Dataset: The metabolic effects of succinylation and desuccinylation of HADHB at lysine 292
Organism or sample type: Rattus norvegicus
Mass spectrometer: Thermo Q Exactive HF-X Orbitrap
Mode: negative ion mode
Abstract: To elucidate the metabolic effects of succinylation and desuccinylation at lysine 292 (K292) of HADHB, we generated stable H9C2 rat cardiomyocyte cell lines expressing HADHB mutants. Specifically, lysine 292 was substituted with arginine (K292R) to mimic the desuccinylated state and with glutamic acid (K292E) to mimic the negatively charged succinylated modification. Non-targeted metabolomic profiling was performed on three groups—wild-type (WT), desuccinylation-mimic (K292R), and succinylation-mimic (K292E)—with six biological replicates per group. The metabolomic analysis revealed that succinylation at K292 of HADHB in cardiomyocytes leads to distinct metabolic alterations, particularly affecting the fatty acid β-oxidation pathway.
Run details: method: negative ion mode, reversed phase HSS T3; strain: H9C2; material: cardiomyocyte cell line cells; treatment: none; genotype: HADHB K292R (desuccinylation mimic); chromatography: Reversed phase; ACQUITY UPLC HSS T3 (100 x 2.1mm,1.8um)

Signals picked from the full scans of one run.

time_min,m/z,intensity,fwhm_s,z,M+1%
8.09,137.0346,4.7e5,7,-,-
8.09,337.3112,4.1e5,13,-,-
8.11,307.2649,4.4e6,6,1,26
8.11,283.2646,1.6e6,7,-,-
8.11,255.2566,1.5e6,7,-,-
8.11,162.0777,5.2e5,13,-,-
8.11,150.0662,5.0e5,7,-,-
8.11,241.2164,4.6e5,8,-,-
8.12,313.2750,1.3e6,5,-,-
8.12,301.2377,8.4e5,16,-,-
8.12,223.1334,5.8e5,8,-,-
8.12,309.2433,5.1e5,4,-,-
8.12,365.3049,5.1e5,7,-,-
8.12,375.2582,4.4e5,7,-,-
8.13,384.2957,9.3e5,3,-,-
8.13,266.1159,6.7e5,9,-,-
8.13,659.4476,6.2e5,4,-,-
8.13,204.0881,4.2e5,13,-,-
8.14,255.2649,2.0e6,8,-,-
8.14,355.1579,1.1e6,5,-,-
8.14,400.2507,9.8e5,5,-,-
8.14,291.2099,8.5e5,5,-,-
8.14,255.1923,8.5e5,9,-,-
8.14,418.2782,7.5e5,3,-,-
8.14,367.3210,7.2e5,4,-,-
8.14,105.0183,6.6e5,15,-,-
8.14,544.4495,5.5e5,7,-,-
8.14,309.1735,4.8e5,10,-,-
8.14,388.2524,4.5e5,8,-,-
8.16,119.0337,5.8e6,3,-,-
8.16,108.0193,2.9e6,5,-,-
8.16,255.2014,2.4e6,11,-,-
8.16,474.3604,2.2e6,22,-,-
8.16,93.0082,1.7e6,11,-,-
8.16,94.0036,1.3e6,5,-,-
8.16,160.0623,1.2e6,10,-,-
8.16,132.0194,7.7e5,12,-,-
8.16,174.0222,5.8e5,36,-,-
8.16,510.2913,4.6e5,27,-,-
8.16,258.2420,4.5e5,9,-,-
8.16,287.9934,4.5e5,11,-,-
8.16,312.2981,4.5e5,6,-,-
8.17,420.2237,1.8e6,10,1,24
8.17,795.5105,1.7e6,12,1,44
8.17,421.3685,1.4e6,6,1,43
8.17,841.5049,4.7e5,5,-,-
8.18,356.2635,5.6e6,5,1,19
8.18,483.2734,1.3e6,19,-,-
8.18,595.1566,9.0e5,3,1,50
8.18,794.4977,7.9e5,18,-,-
8.18,843.5132,6.1e5,5,-,-
8.18,770.4998,5.7e5,4,-,-
8.18,763.5104,5.0e5,18,-,-
8.18,867.5124,4.8e5,3,-,-
8.18,335.2261,4.6e5,19,-,-
8.18,791.4795,4.2e5,5,-,-
8.20,323.2580,4.6e6,5,1,25
8.20,771.5123,9.1e5,45,-,-
8.20,688.4876,4.3e5,8,-,-
8.21,166.0173,1.7e6,27,-,-
8.23,351.2892,5.9e6,4,1,23
8.23,720.4950,3.4e6,17,1,46
8.23,307.2996,3.2e6,4,1,18
8.23,766.5432,2.8e6,18,1,44
8.23,639.5572,2.6e6,5,1,44
8.23,339.2892,2.3e6,5,1,23
8.23,464.3131,1.8e6,18,-,-
8.23,627.5592,1.7e6,4,1,42
8.23,716.5249,1.1e6,15,1,42
8.23,762.5032,9.9e5,5,-,-
8.23,480.3103,6.3e5,9,-,-
8.23,83.1697,5.7e5,17,-,-
8.23,714.5114,5.4e5,16,-,-
8.23,80.2790,5.1e5,16,-,-
8.23,362.2372,4.1e5,19,-,-
8.23,416.2842,4.0e5,7,-,-
8.25,750.5425,5.9e6,18,1,34
8.25,774.5458,4.5e6,18,1,47
8.25,772.5246,3.7e6,18,1,54
8.25,790.5366,1.8e6,18,1,49
8.25,764.5181,1.6e6,18,1,40
8.25,698.5156,1.0e6,14,1,48
8.25,760.5333,1.0e6,12,1,44
8.25,740.5234,8.0e5,12,-,-
8.25,734.5157,7.7e5,13,1,45
8.25,672.4988,6.4e5,20,1,45
8.25,387.2676,4.6e5,4,-,-
8.26,736.5317,1.4e6,19,-,-
8.26,742.5389,1.1e6,18,1,47
8.26,87.0024,9.4e5,4,-,-
8.26,738.5094,7.1e5,15,1,60
8.27,705.2218,1.7e6,4,1,30
8.27,704.2273,1.3e6,4,-,-
8.28,333.2795,7.8e5,7,-,-
8.28,341.3064,7.6e5,6,-,-
8.28,727.2680,4.1e5,3,-,-
8.30,92.0242,1.4e6,5,-,-
8.30,296.2586,9.7e5,5,-,-
8.31,353.3051,8.3e5,5,1,28
8.31,792.5582,7.8e5,12,-,-
8.31,422.2238,5.1e5,8,-,-
8.31,688.4966,4.2e5,8,1,48
8.32,427.2983,4.3e6,6,1,26
8.32,600.5146,2.1e6,11,1,43
8.32,425.2012,1.2e6,5,1,45
8.32,147.0837,9.0e5,4,-,-
8.32,770.4993,6.9e5,9,-,-
8.32,788.5234,6.7e5,19,-,-
8.33,338.2511,1.7e6,5,1,25
8.33,398.2889,5.5e5,3,-,-
8.33,119.9748,5.1e5,24,-,-
8.35,372.2750,1.4e6,11,-,-
8.35,795.5212,1.1e6,10,-,-
8.35,91.0207,7.0e5,4,-,-
8.35,307.2646,5.9e5,7,-,-
8.37,130.0400,5.2e6,8,-,-
8.37,133.0507,4.5e6,8,-,-
8.37,157.0511,4.5e6,8,-,-
8.37,172.0618,3.7e6,8,-,-
8.37,90.0085,3.3e6,5,-,-
8.37,118.0401,3.3e6,8,-,-
8.37,91.0292,2.1e6,8,-,-
8.37,116.0241,2.1e6,8,-,-
8.37,158.0466,1.5e6,8,-,-
8.37,108.0193,1.2e6,4,-,-
8.37,93.0081,1.2e6,5,-,-
8.37,169.0511,8.6e5,9,-,-
8.37,132.0194,4.4e5,8,-,-
8.37,359.2954,4.2e5,6,-,-
8.39,300.2355,4.4e5,6,-,-
8.40,365.3057,5.5e5,7,-,-
8.41,186.0771,3.3e6,8,1,8
8.41,92.0242,3.1e6,8,-,-
8.41,184.0622,1.6e6,8,-,-
8.41,182.0463,7.7e5,8,-,-
8.41,571.4716,5.3e5,8,-,-
8.41,92.0208,4.1e5,4,-,-
8.42,297.0469,4.6e6,5,-,-
8.42,149.0089,3.8e6,5,-,-
8.42,315.0745,3.7e6,5,1,19
8.42,93.0003,3.1e6,4,-,-
8.42,373.0432,2.1e6,24,1,30
8.42,570.4673,1.9e6,7,1,33
8.42,645.1319,1.5e6,4,-,-
8.42,166.0392,1.4e6,5,1,14
8.42,167.0368,1.3e6,5,-,-
8.42,298.0466,1.2e6,5,-,-
8.42,647.1250,1.1e6,5,1,62
8.42,646.1272,8.3e5,5,-,-
8.42,225.0618,7.4e5,5,-,-
8.42,299.0439,5.3e5,5,-,-
8.42,350.3056,4.7e5,6,-,-
8.42,869.1874,4.3e5,16,-,-
8.45,106.0331,1.0e6,14,-,-
8.45,264.0994,4.5e5,12,-,-
8.48,351.2907,1.8e6,4,1,22
8.48,341.2695,1.3e6,5,1,24
8.48,307.2995,1.0e6,4,-,-
8.48,339.2894,8.7e5,4,-,-
8.48,453.3933,4.5e5,7,-,-
8.48,867.1836,4.3e5,14,-,-
8.49,396.2784,8.6e5,5,-,-
8.49,369.3363,7.8e5,5,-,-
8.49,357.2655,5.1e5,8,-,-
8.50,627.5581,1.3e6,5,1,36
8.50,495.3508,4.8e5,5,-,-
8.51,489.2773,5.4e6,25,-,-
8.51,382.2973,1.0e6,5,-,-
8.53,427.2982,3.0e6,11,1,40
8.53,283.1105,6.7e5,23,-,-
8.53,421.3681,6.7e5,7,-,-
8.53,233.1537,5.2e5,14,-,-
8.54,297.2806,2.9e6,5,1,21
8.55,156.0555,5.5e5,14,-,-
8.55,137.0233,5.1e5,12,-,-
8.55,85.0031,4.0e5,8,-,-
8.56,141.0158,1.2e6,17,-,-
8.56,311.2950,1.1e6,8,1,29
8.56,790.5480,8.4e5,7,-,-
8.56,425.2027,5.9e5,7,-,-
8.56,234.9756,5.5e5,13,-,-
8.56,299.2411,5.2e5,5,-,-
8.56,147.0838,4.9e5,4,-,-
8.58,133.0508,5.5e6,4,-,-
8.58,120.0558,3.5e6,4,-,-
8.58,147.0666,3.2e6,4,-,-
8.58,124.0505,2.6e6,4,-,-
8.58,91.0292,2.4e6,4,-,-
8.58,109.0395,2.3e6,4,-,-
8.58,205.0725,2.1e6,4,-,-
8.58,144.0560,1.0e6,14,-,-
8.58,96.0081,7.1e5,3,-,-
8.58,250.1440,4.4e5,11,-,-
8.59,325.3108,6.3e5,5,-,-
8.60,134.8935,5.2e6,22,-,-
8.60,490.2814,2.1e6,24,-,-
8.60,367.3216,1.6e6,5,-,-
8.60,133.0130,9.8e5,15,-,-
8.60,423.3828,8.5e5,3,-,-
8.60,574.4519,7.2e5,19,-,-
